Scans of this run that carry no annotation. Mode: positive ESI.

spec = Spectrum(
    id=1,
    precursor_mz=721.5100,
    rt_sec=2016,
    ms2=[(443.3146,30),(585.1232,25),(595.3475,55),(597.3635,20),(636.1564,68),(637.0250,26),(661.4487,80),(662.4871,20),(663.3776,19),(685.6225,26),(686.4957,23),(702.4655,51),(703.4998,100),(704.4705,37)]
)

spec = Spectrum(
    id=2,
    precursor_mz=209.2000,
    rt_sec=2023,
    ms2=[(100.1342,2),(121.1552,1),(139.0399,15),(148.9459,100),(149.8868,1),(163.1404,2),(166.2041,5),(167.0020,50),(167.8865,1),(173.0811,1),(182.1521,14),(189.0504,2),(190.9644,85)]
)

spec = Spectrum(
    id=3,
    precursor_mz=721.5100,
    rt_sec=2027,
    ms2=[(107.9664,32),(112.9466,26),(137.0575,35),(250.0657,26),(325.1560,27),(328.2596,26),(357.1482,72),(371.1640,80),(372.1634,57),(450.2985,28),(469.1990,35),(491.0865,26),(591.5483,27),(595.3386,100)]
)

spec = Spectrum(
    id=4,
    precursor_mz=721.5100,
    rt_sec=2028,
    ms2=[(431.4110,20),(585.1601,46),(591.4321,19),(595.2495,63),(597.4872,21),(636.2502,95),(637.0452,30),(658.6228,25),(661.4734,100),(662.4008,19),(663.4585,48),(702.9250,53),(703.5923,90),(704.5240,52)]
)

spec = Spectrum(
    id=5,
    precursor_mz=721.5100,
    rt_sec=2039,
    ms2=[(469.2506,17),(585.1566,45),(586.1704,37),(591.0880,19),(595.2870,89),(633.5592,21),(636.2666,94),(643.2303,17),(661.4601,91),(662.4136,17),(663.3606,48),(702.5179,29),(703.5712,100),(704.4503,29)]
)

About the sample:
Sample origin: Homo sapiens
Acquired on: LTQ Velos ETD
Sample: method: LC-MS/MS lipidomics, positive mode; material: blood plasma; clinical group: undiagnosed disease network participant (proband or relative)
Title: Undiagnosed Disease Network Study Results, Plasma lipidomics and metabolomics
